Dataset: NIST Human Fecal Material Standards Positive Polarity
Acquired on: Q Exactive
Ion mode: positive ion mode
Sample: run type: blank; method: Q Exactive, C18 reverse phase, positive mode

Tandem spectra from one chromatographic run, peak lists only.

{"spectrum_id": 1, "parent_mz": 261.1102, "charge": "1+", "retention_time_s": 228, "MZ": [59.964,70.066,90.977,103.112,122.051,164.022,244.120,253.860,261.110], "h": [4,5,14,6,6,6,12,9,100]}

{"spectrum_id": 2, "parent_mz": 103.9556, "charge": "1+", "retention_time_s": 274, "MZ": [58.066,59.986,60.056,62.929,63.031,93.929], "h": [58,6,31,100,7,8]}

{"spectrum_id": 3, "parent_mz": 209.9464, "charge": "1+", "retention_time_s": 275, "MZ": [60.081,64.016,64.978,84.960,86.059,95.086,96.999,97.014,123.081,146.030,151.039,162.091,175.220,181.098,192.103,193.123], "h": [45,100,50,53,27,53,26,31,32,57,82,26,34,50,67,38]}

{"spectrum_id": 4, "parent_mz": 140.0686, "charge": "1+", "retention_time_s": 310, "MZ": [54.947,55.946,56.943,69.045,70.942,72.937,74.097,74.953,75.100,90.948,96.078,96.972,97.969,98.961,99.935,111.969,112.967,113.964,114.089,116.972,117.946,131.975,135.957,140.069], "h": [2,4,13,2,2,22,56,2,3,11,2,2,3,2,2,6,7,71,3,10,5,8,2,100]}

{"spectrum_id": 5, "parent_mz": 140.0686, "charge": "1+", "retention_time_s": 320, "MZ": [55.946,56.943,57.935,72.937,74.097,74.953,75.100,90.948,91.888,96.972,97.969,98.961,99.935,111.969,112.967,113.964,114.089,116.972,117.946,118.943,118.968,131.975,135.957,140.069], "h": [4,13,1,21,54,2,3,9,2,3,3,2,2,6,7,66,3,9,4,2,1,7,2,100]}

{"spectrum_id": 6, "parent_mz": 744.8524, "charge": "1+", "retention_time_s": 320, "MZ": [64.978,66.882,75.916,90.977,99.048,140.997,153.806,200.953,233.972,268.746,318.192,336.928,380.077,557.030,725.325], "h": [59,5,5,10,6,6,6,100,6,7,6,29,7,7,7]}

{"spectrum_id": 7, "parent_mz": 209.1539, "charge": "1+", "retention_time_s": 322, "MZ": [57.045,58.066,64.005,64.016,64.978,77.072,84.960,87.056,91.887,111.081,118.035,128.020,146.030,151.039,192.103,209.154], "h": [4,5,4,9,15,5,9,5,5,5,7,6,13,8,15,100]}

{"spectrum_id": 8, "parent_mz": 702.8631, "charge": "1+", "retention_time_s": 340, "MZ": [50.045,52.915,56.025,90.977,158.964,219.046,226.952,264.976,277.825,329.323,362.928,388.820,592.596], "h": [5,5,5,59,70,7,100,6,7,7,12,7,9]}

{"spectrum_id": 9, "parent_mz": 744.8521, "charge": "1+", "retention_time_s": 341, "MZ": [64.978,69.065,75.899,84.995,90.977,153.189,158.965,198.958,200.953,202.038,206.960,282.000,336.928,397.447], "h": [58,5,5,5,9,6,7,7,100,6,5,5,24,6]}

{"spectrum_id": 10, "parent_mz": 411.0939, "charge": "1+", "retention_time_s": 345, "MZ": [53.012,69.070,91.888,101.022,102.970,160.172,186.211,194.087,365.783,411.094], "h": [1,1,1,1,1,1,1,1,1,100]}

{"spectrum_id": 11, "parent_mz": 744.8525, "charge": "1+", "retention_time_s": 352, "MZ": [64.978,90.977,94.989,113.071,143.970,164.063,187.103,188.238,200.953,294.207,336.927,377.236,461.824,470.419,571.147], "h": [40,5,4,4,5,5,5,5,100,5,29,4,4,5,5]}

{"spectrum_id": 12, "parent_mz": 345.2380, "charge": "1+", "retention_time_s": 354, "MZ": [64.978,89.060,90.977,96.984,121.973,173.876,210.908,240.122,310.060,345.238], "h": [41,5,24,4,4,4,6,4,4,100]}
